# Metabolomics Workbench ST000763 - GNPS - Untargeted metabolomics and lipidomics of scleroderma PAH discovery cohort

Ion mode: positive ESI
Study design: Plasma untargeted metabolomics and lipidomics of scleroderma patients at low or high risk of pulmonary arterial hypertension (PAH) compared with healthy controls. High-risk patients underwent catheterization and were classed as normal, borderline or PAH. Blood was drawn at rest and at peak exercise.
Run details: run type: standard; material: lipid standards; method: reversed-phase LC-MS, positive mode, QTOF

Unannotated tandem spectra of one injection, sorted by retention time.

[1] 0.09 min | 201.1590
#MZ  RA
159.9697  1000
201.1630  991
98.9782  893
100.9586  374
118.9451  172
139.9993  169
99.9841  158
141.0080  157
142.0901  146
159.0300  135
117.1097  116
99.9758  92
75.0561  88
54.9860  83

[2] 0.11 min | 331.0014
#MZ  RA
98.9843  1000
330.9974  487
176.9883  426
312.9183  404
252.9978  291
92.0612  269
150.0233  224
255.0007  208
149.0250  191
314.1303  185
271.1320  172
205.0877  150
91.0529  125
174.9915  104

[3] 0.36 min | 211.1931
#MZ  RA
98.9803  1000
129.0465  491
88.1099  413
80.9712  169
155.0415  81
150.9892  53
88.9758  48
104.9873  44
170.0711  38

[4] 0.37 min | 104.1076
#MZ  RA
104.1041  1000
60.0812  279
58.0653  192
59.0737  19

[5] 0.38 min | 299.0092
#MZ  RA
135.0023  1000
299.0111  554
217.1116  174
217.0809  113
238.9733  110
239.0333  98
217.0056  93
180.9782  53
88.9744  45
105.0283  32

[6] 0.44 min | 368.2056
#MZ  RA
368.2024  1000
323.1446  187
285.2077  83
311.1487  66
290.9493  64
104.9916  34
296.1902  32
274.9246  31
267.1314  31
197.1323  26
194.1179  26
251.1169  22
351.2336  18
284.1939  16

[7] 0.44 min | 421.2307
#MZ  RA
421.2279  1000
338.9638  208
404.1816  118
256.9946  84
119.0446  59
238.9171  52
404.9394  51
214.9546  49
361.0125  48
284.1071  42
292.9667  29
128.9551  29
256.9737  27
257.0099  27

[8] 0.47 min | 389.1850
#MZ  RA
389.1848  1000
105.0718  349
106.0747  271
107.0768  89
345.0186  78
345.0411  78
121.0646  65
372.3212  54
263.0207  51
269.1281  46
79.0531  37
88.1149  26
82.0414  25

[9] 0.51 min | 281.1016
#MZ  RA
98.9749  1000
119.0488  806
159.0014  673
100.9816  608
281.0994  462
161.0075  339
236.9364  329
221.0078  317
104.9905  219
161.0352  203
128.9532  182
159.9930  180
117.0247  173
100.9698  143

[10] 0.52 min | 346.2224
#MZ  RA
346.2239  1000
329.0062  373
98.9853  192
252.9975  110
174.9939  79
176.9894  61
113.0607  51
329.0846  38
58.0687  33
118.0655  28
250.9964  26
55.0223  24
118.0912  22
251.0070  20

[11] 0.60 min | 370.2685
#MZ  RA
88.1134  1000
370.2727  965
173.1221  59
329.0101  54
105.0771  46
156.0871  37
105.0703  36

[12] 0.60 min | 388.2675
#MZ  RA
105.0712  1000
106.0737  637
88.1131  224
121.0654  179
388.2661  161
122.0676  93
268.1271  63
147.0666  56
370.1711  47
93.0706  46
282.1066  42
69.0359  41
119.0496  35
129.0550  35

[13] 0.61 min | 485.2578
#MZ  RA
425.1272  1000
485.2570  419
124.9913  356
185.0130  295
365.0848  263
263.0582  241
245.0502  232
219.0311  113
99.0940  104
368.1477  83
177.0223  58
98.9795  54
245.0301  51
215.0325  48

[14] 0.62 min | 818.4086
#MZ  RA
415.2123  1000
432.2367  458
818.4100  263
387.1812  238
404.2082  126
119.0856  104
281.1399  59

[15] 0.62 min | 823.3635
#MZ  RA
437.1934  1000
823.3652  316
409.1607  280

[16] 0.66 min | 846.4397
#MZ  RA
415.2114  1000
432.2382  457
846.4343  333
119.0853  100
281.1383  51

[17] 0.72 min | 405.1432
#MZ  RA
388.1833  1000
105.0720  482
405.1483  401
238.9086  229
256.9702  204
194.9262  103
268.1331  94
178.8925  93
121.0620  77
344.9390  76
106.0753  68
300.9634  64
240.9209  57
119.0483  54

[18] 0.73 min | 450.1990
#MZ  RA
450.2046  1000
405.1438  328
105.0733  108
389.8746  68
389.9018  62
409.1855  52
223.9470  51
260.9030  28
105.0668  18

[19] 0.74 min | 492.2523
#MZ  RA
492.2525  1000
88.1138  571
363.1801  363
475.2871  201
307.1109  142
419.2240  96
419.2401  80
251.0496  78
283.8587  50
419.2653  45
387.9166  44
325.9259  40
475.3314  32
369.8773  28

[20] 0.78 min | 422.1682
#MZ  RA
405.1458  1000
105.0705  437
422.1728  129
121.0656  109
361.9441  47
257.0068  40
285.0880  35
167.8956  33
343.9190  31

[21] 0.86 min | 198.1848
#MZ  RA
198.1850  1000
114.0296  352
157.0188  240
98.9759  149
156.0847  113
156.0714  99
86.0642  92
54.9884  25
96.9956  22
59.0637  17

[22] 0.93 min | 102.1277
#MZ  RA
102.1298  1000
60.0474  533
60.0837  199
74.0999  35
58.0669  32

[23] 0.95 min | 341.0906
#MZ  RA
165.0659  1000
280.9318  580
296.9555  447
98.9821  344
228.1016  261
158.9085  218

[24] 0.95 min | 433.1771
#MZ  RA
119.0863  1000
270.9130  105
120.0877  70
105.0711  65

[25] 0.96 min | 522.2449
#MZ  RA
505.2290  1000
265.1032  218
105.0677  162
119.0534  125
399.1283  102
129.0520  58
119.0437  56
88.1132  36

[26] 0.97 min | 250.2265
#MZ  RA
250.2294  1000
208.1829  567
166.1356  372
124.0879  352
125.1033  51
107.0661  47
233.2127  42
167.1480  35
83.0618  33
59.0595  28
208.1413  26
205.9196  26

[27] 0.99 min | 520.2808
#MZ  RA
520.2796  1000
88.1142  436
503.3141  160
437.1735  75
177.1121  63
377.1490  46
415.1393  24
174.1204  16

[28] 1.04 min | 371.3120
#MZ  RA
289.1542  1000
59.0640  300
233.0927  41
88.1121  36

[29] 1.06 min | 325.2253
#MZ  RA
325.2216  1000
59.0633  862
98.9871  175
208.1709  98
88.1137  52
308.2667  40
180.1753  31

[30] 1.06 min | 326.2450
#MZ  RA
267.1694  1000
98.9839  780
326.2489  715
155.0458  490
211.1080  432
59.0630  403
88.1144  288
309.1938  273
60.0660  170
309.2153  136

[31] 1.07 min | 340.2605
#MZ  RA
74.0978  1000
340.2581  707
98.9805  49
323.2168  48

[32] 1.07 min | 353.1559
#MZ  RA
202.9184  1000
128.9499  256
127.0815  85

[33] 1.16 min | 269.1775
#MZ  RA
100.9892  1000
98.9844  913
269.1770  425
213.1116  317
157.0490  239
186.9921  204
80.9752  150
155.0496  134
156.0497  89
212.1172  61
149.0227  58
99.9907  48
104.9982  37
143.1551  36

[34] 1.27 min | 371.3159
#MZ  RA
59.0622  1000
355.0665  691
289.1529  624
284.1847  619
59.0670  363
91.0541  350
81.0737  220
129.0537  208

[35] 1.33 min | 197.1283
#MZ  RA
113.9521  1000
113.0347  982
197.1317  934
155.9768  492
137.9030  447
152.9296  437
114.9557  350
155.0845  271
169.8957  212
154.9738  135
55.9510  81
169.8880  71

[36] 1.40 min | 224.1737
#MZ  RA
224.1759  1000
182.1235  977
150.0201  197
150.0349  118
82.0683  88
82.0261  87
119.0522  53
113.9520  52

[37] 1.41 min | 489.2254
#MZ  RA
489.2221  1000
369.1692  869
105.0734  772
384.9154  370
384.9265  370
121.0696  166
366.9213  144
119.0468  82
128.9519  43

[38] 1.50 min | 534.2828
#MZ  RA
534.2810  1000
489.2251  448
369.1720  148
249.1139  99
414.9389  88
105.0722  70
293.1029  58
439.1228  53
413.8859  29
397.0533  29
119.0505  28
256.9710  15

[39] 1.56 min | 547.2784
#MZ  RA
547.2797  1000
530.3784  267
59.0641  195
119.0801  142
443.0606  122
424.8733  119
487.1248  96
423.0149  89
338.9801  53
320.9257  52
228.0838  44
530.3497  33
486.9940  32
442.9492  31

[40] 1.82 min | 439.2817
#MZ  RA
327.2849  1000
214.9495  690
421.2672  531
256.9597  490
239.1501  418
256.8781  283
240.1548  273
318.9645  273
318.9894  252
439.2827  246
169.0232  245
378.9509  229
258.9440  227
258.9637  189

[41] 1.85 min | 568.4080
#MZ  RA
510.3553  1000
184.0734  139
568.4091  125
492.3439  72

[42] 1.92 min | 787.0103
#MZ  RA
532.3364  1000
473.2634  245
787.0075  190
533.3423  37

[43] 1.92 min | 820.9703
#MZ  RA
820.9684  1000
532.3305  664
473.2669  248
533.3368  207
533.3586  140
600.2526  74
104.1081  62
534.3375  40
703.3605  34
474.2639  28
789.9905  24

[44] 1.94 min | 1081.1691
#MZ  RA
1081.1675  1000
532.3369  402
1041.6971  86
1050.1686  85
473.2632  75
104.1085  44
533.3350  36
613.4434  21
1050.6561  17
1022.6998  17
1041.6515  15
1050.2089  15
1021.6573  15
533.3539  14

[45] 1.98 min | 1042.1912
#MZ  RA
532.3366  1000
1042.1815  608
533.3395  344
473.2628  315
474.2647  51

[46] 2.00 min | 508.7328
#MZ  RA
492.3376  1000
281.0565  252
184.0735  102

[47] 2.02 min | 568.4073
#MZ  RA
510.3549  1000
568.4062  152
184.0735  121
492.3442  67

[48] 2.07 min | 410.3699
#MZ  RA
410.3713  1000
59.0630  293
393.3197  124
262.9851  98
88.1154  66
323.2071  54
393.2891  50
393.2589  40
150.0236  37
149.0257  34
327.2019  18
309.1549  18
133.0851  12

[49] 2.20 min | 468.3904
#MZ  RA
283.1750  1000
451.3653  448
177.1096  53

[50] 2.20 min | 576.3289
#MZ  RA
576.3287  1000
531.2679  469
119.0867  144
88.1095  44
243.1020  36

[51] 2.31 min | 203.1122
#MZ  RA
83.0014  1000
143.0574  625
128.9556  416
101.0104  350
203.1090  348
143.0371  83
101.9503  70
143.0211  42

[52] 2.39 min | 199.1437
#MZ  RA
157.9747  1000
199.1472  510
98.9617  300
116.9495  270
157.0986  262
113.9847  249
98.9746  160
57.9365  135
158.0148  131
180.9818  119
138.9689  109
157.9514  71
126.9691  63
115.0457  52

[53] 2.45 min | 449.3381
#MZ  RA
59.0641  1000
328.9828  236
366.2142  207
389.0511  128
329.0161  39
320.1646  39
238.9574  34
225.0624  33

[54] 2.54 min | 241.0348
#MZ  RA
180.9781  1000
140.0000  193
98.9745  162
180.8952  73
98.9847  36

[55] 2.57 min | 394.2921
#MZ  RA
394.2928  1000
377.3329  171
271.9836  134
195.1183  125
213.9335  46
310.1684  44
289.9786  43
209.1076  36
169.9028  33
273.9289  31
240.1479  29
229.9223  29
151.0262  23
127.0834  21

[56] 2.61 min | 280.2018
#MZ  RA
98.9760  1000
158.9955  491
202.0486  487
149.0237  483
159.0327  360
280.2014  327
160.0359  296
99.9789  292
159.9992  286
150.0261  258
201.0460  235
238.1626  213
220.0582  163
113.0580  140

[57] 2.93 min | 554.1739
#MZ  RA
371.1017  1000
355.0690  783
223.0635  288
554.1758  271
281.0510  260
266.9999  207
207.0332  110
537.1432  81
297.0818  52
341.0180  50
519.1368  38

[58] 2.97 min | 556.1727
#MZ  RA
373.0999  1000
357.0680  728
556.1761  427
371.1026  383
355.0692  262
356.0693  231
372.1035  211
283.0493  197
223.0636  167
268.9963  162
281.0502  159
225.0624  158
539.1469  154
267.0006  153

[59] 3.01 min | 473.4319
#MZ  RA
88.1128  1000
473.4278  739
413.2655  634
414.2744  57
88.0767  32

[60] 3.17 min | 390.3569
#MZ  RA
390.3590  1000
355.2946  259
349.0627  171
355.2839  144
373.3237  118
102.1289  46

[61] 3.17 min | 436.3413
#MZ  RA
436.3355  1000
149.0241  875
391.2841  719
167.0344  149
367.2843  114
368.2834  76
113.1285  70

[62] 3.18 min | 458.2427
#MZ  RA
458.2437  1000
324.1862  767
145.9775  189
440.2298  170
205.9993  164
327.2852  157
398.2187  69
327.3084  63
187.9871  48
322.1637  42
416.2382  24

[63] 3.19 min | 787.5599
#MZ  RA
443.2638  1000
787.5594  730
727.5355  285
309.2105  184
653.5059  72
383.2461  68
635.5027  56
401.2601  39

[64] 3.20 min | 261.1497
#MZ  RA
98.9768  1000
141.0052  347
140.0029  290
159.0312  258
160.0331  227
99.9788  183
201.0620  181
159.9984  143
141.0392  117
159.0006  111
201.0971  83
140.9614  69
99.0131  44
201.0751  41

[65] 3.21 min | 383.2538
#MZ  RA
383.2560  1000
309.2107  565
322.9900  102
323.2295  100
325.2820  50
339.0063  49
216.9453  27
218.9426  24
240.1038  21
59.0639  21
235.0502  21
157.0994  17
338.9966  17

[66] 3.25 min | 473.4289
#MZ  RA
413.2675  1000
473.4240  115
414.2672  95
88.1122  64
413.2978  48

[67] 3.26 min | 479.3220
#MZ  RA
479.3247  1000
88.1137  646
59.0627  289
89.1182  86

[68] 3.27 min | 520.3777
#MZ  RA
520.3729  1000
100.1151  237
503.3111  226
484.1663  34
83.0870  21

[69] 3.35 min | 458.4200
#MZ  RA
88.1123  1000
458.4246  528
398.2951  391
397.2781  48
324.1844  43
88.0763  38

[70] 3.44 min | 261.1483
#MZ  RA
98.9760  1000
99.9799  342
201.0656  328
141.0390  267
140.0026  262
141.0057  230
160.0353  214
159.0325  200
159.9992  175
201.0290  137
158.9985  131
140.9630  111
143.0514  91
201.0981  69

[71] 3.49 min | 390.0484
#MZ  RA
128.9549  1000
271.9403  980
260.9062  569
329.9021  520
348.9986  494
267.8697  432
348.9850  329
285.9286  298
283.9892  297
98.9755  263
331.8922  241
329.8581  240
304.9741  231
139.0130  208

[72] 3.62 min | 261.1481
#MZ  RA
98.9762  1000
99.9803  501
261.1467  459
159.0319  358
140.0005  354
159.9992  312
141.0036  311
160.0335  236
141.0361  160
200.9390  127
139.0044  106
220.0570  100
220.0968  100
101.0150  68

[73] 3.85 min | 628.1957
#MZ  RA
371.1007  1000
355.0707  931
628.1934  680
445.1197  274
223.0643  266
281.0506  220
266.9984  218
341.0174  193
429.0883  145
297.0827  78
593.1539  76
207.0314  68
611.1660  45

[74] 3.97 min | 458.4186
#MZ  RA
398.2973  1000
88.1134  896
458.4191  772
397.2927  200
173.0400  121
441.3200  84
286.1711  81
174.0474  63
155.0289  45
315.1750  43

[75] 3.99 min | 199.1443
#MZ  RA
157.9747  1000
98.9640  332
199.1416  288
158.0081  275
98.9739  247
116.9494  231
113.9844  181
157.0992  156
84.0799  109
85.9447  92
126.9629  90
180.9794  54
144.9540  48
138.9639  41

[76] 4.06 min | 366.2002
#MZ  RA
279.0914  1000
88.1137  326
366.1992  260
201.0446  169
349.2749  55
282.1881  52
286.8899  43
265.1407  41
324.1614  40
331.9418  36
283.1757  35
305.9521  34

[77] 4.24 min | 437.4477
#MZ  RA
392.2884  1000
149.0234  678
150.0277  310
167.0334  131
280.1621  123
88.1137  119
391.2861  104
279.1614  78
113.1312  50
168.0385  49

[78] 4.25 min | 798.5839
#MZ  RA
391.2846  1000
149.0233  221
798.5870  129
279.1585  81
167.0346  77
261.1481  46

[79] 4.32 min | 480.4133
#MZ  RA
88.1131  1000
89.1164  390
90.1195  37

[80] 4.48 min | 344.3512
#MZ  RA
327.0798  1000
344.3511  647
327.0060  163
250.9975  90
98.9849  75
215.0246  70
174.9919  68
233.0343  58
152.0628  56
327.2022  56
251.0426  49
153.0690  38
88.1103  32

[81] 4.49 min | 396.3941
#MZ  RA
59.0631  1000
396.3942  868
336.1804  109
338.3372  88
379.3227  70
379.2100  56
351.3336  54
149.0265  35

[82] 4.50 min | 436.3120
#MZ  RA
391.2838  1000
149.0234  904
167.0340  160
279.1570  130
376.2965  91
113.1329  44
419.3146  42
271.9767  41
261.1493  32
71.0876  32

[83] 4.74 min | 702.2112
#MZ  RA
702.2119  1000
355.0697  600
371.1007  527
429.0876  419
445.1190  368
341.0174  289
281.0509  186
223.0635  129
667.1761  126
266.9991  117
297.0826  90
207.0314  42
315.0927  30
519.1385  29

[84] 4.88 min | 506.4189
#MZ  RA
88.1138  1000
506.4186  926
471.2332  103
116.1462  67

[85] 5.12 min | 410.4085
#MZ  RA
393.2914  1000
149.0234  667
150.0263  626
151.0291  387
410.4120  197
59.0625  130
168.0368  90
167.0348  90
281.1656  76
280.1631  70
169.0367  63
88.1130  54
262.9838  51
263.1584  45

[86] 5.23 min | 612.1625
#MZ  RA
281.0502  1000
355.0688  719
612.1614  596
297.0820  522
223.0632  235
595.1323  214
207.0311  129
373.0768  64
299.0598  63
266.9985  50
371.1009  41

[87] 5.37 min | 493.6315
#MZ  RA
102.1282  1000
103.1316  278
103.0870  38

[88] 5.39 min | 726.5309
#MZ  RA
726.5347  1000
414.2675  100
74.0976  52
653.4227  49
74.1042  48
335.1407  43
335.1252  38
413.2616  19
653.4533  12

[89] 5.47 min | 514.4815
#MZ  RA
514.4833  1000
88.1136  847
413.2681  375
479.3008  145
385.2380  97
497.3257  92
261.1511  54
85.1017  31
289.9664  28

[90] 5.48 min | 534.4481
#MZ  RA
534.4521  1000
88.1135  793
439.1277  443
499.2097  205
143.1526  171
517.2799  162
397.0601  147
427.0837  142
474.2804  133
397.0446  122
517.3563  116
144.1573  95
517.2184  87
413.2505  83

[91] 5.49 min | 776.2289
#MZ  RA
776.2281  1000
371.1010  354
355.0697  329
445.1215  195
429.0868  165
281.0513  147
741.1945  139
341.0176  135
503.1063  131
266.9989  68
297.0827  54
223.0624  45
519.1389  43
389.1145  23
